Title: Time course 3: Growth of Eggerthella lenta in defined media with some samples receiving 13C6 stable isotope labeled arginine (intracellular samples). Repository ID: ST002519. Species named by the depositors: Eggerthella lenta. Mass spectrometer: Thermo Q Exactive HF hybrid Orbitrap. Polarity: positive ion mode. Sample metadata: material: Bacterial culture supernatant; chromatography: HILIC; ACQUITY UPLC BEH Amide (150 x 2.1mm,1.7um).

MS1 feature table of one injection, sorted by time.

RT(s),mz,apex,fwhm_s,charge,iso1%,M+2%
196,213.974,4.3e4,18,-,-,-
197,217.098,4.9e4,9,-,-,-
197,221.993,3.5e4,24,-,-,-
197,158.018,2.8e4,4,-,-,-
197,101.071,3.1e4,10,-,-,-
198,198.177,2.5e5,7,-,-,-
198,214.067,2.1e5,8,-,-,-
198,196.156,1.1e5,27,-,-,-
198,196.187,7.1e4,17,-,-,-
198,141.969,6.5e4,16,-,-,-
198,183.000,5.9e4,4,-,-,-
198,88.968,3.3e4,18,-,-,-
198,331.917,2.8e4,6,-,-,-
198,187.017,2.8e4,6,-,-,-
199,215.104,9.2e4,14,-,-,-
199,99.969,5.8e4,4,-,-,-
199,115.095,4.3e4,67,-,-,-
199,300.202,3.7e4,14,-,-,-
199,144.951,3.0e4,9,-,-,-
200,196.180,2.4e5,75,-,-,-
200,245.096,1.0e5,8,-,-,-
200,78.042,4.4e4,5,-,-,-
200,182.154,4.0e4,41,-,-,-
200,132.099,3.8e4,5,-,-,-
200,212.165,3.7e4,16,-,-,-
200,193.105,3.4e4,11,-,-,-
200,302.916,3.4e4,9,-,-,-
200,142.435,3.3e4,10,-,-,-
200,99.014,5.6e4,8,-,-,-
200,154.123,3.8e4,24,-,-,-
200,187.981,3.5e4,8,-,-,-
200,197.980,3.4e4,4,-,-,-
200,238.227,3.2e4,4,-,-,-
201,214.150,2.0e5,7,-,-,-
201,196.121,7.2e4,13,-,-,-
201,196.944,3.5e4,11,-,-,-
202,237.006,9.9e4,6,-,-,-
202,226.012,8.6e4,8,-,-,-
202,200.074,4.1e4,27,-,-,-
202,99.969,4.1e4,4,-,-,-
202,114.935,3.8e4,40,-,-,-
202,106.050,3.0e4,5,-,-,-
202,143.154,2.7e4,6,-,-,-
203,196.144,3.8e4,26,-,-,-
203,99.014,6.7e4,3,-,-,-
203,78.042,4.5e4,13,-,-,-
203,228.008,4.3e4,12,-,-,-
203,337.121,3.7e4,25,-,-,-
203,126.128,3.3e4,17,-,-,-
203,182.022,2.8e4,3,-,-,-
204,215.109,4.5e4,2,-,-,-
204,119.071,3.4e4,41,-,-,-
204,161.973,3.3e4,7,-,-,-
204,174.113,2.6e4,5,-,-,-
205,214.070,2.8e5,4,-,-,-
205,214.112,1.8e5,5,-,-,-
205,215.105,1.1e5,11,-,-,-
205,196.151,7.7e4,15,-,-,-
205,182.998,6.0e4,8,-,-,-
205,182.969,5.7e4,8,-,-,-
205,231.130,5.6e4,3,-,-,-
205,228.232,5.5e4,18,-,-,-
205,118.068,5.4e4,5,-,-,-
205,142.000,5.0e4,12,-,-,-
205,203.125,3.0e4,7,-,-,-
205,193.142,2.8e4,12,-,-,-
205,196.180,2.8e5,11,-,-,-
205,198.177,2.7e5,11,-,-,-
205,182.995,2.0e5,30,-,-,-
205,111.020,2.0e5,48,-,-,-
205,141.967,1.8e5,3,-,-,-
205,139.050,1.8e5,11,-,-,-
205,74.099,1.2e5,3,-,-,-
205,183.985,1.1e5,3,-,-,-
205,198.196,9.0e4,55,-,-,-
205,144.988,8.3e4,12,-,-,-
205,137.108,4.6e4,16,-,-,-
205,438.379,4.4e4,35,-,-,-
205,494.812,4.3e4,54,-,-,-
205,141.971,4.1e4,5,-,-,-
205,432.238,3.9e4,8,-,-,-
205,206.067,3.4e4,13,-,-,-
205,147.978,3.3e4,19,-,-,-
205,320.884,3.2e4,17,-,-,-
205,371.316,3.1e4,10,-,-,-
205,101.096,3.1e4,6,-,-,-
205,304.284,2.9e4,5,-,-,-
205,536.166,2.7e4,4,-,-,-
206,89.507,1.5e5,53,-,-,-
206,197.167,9.5e4,6,-,-,-
206,237.233,5.4e4,4,-,-,-
206,156.138,5.1e4,11,-,-,-
206,241.228,3.9e4,3,-,-,-
206,110.060,3.7e4,14,-,-,-
206,214.060,1.0e5,24,-,-,-
206,196.187,6.3e4,4,-,-,-
206,137.998,2.6e4,3,-,-,-
207,99.969,4.4e4,3,-,-,-
207,145.989,2.9e4,4,-,-,-
207,214.041,6.4e4,5,-,-,-
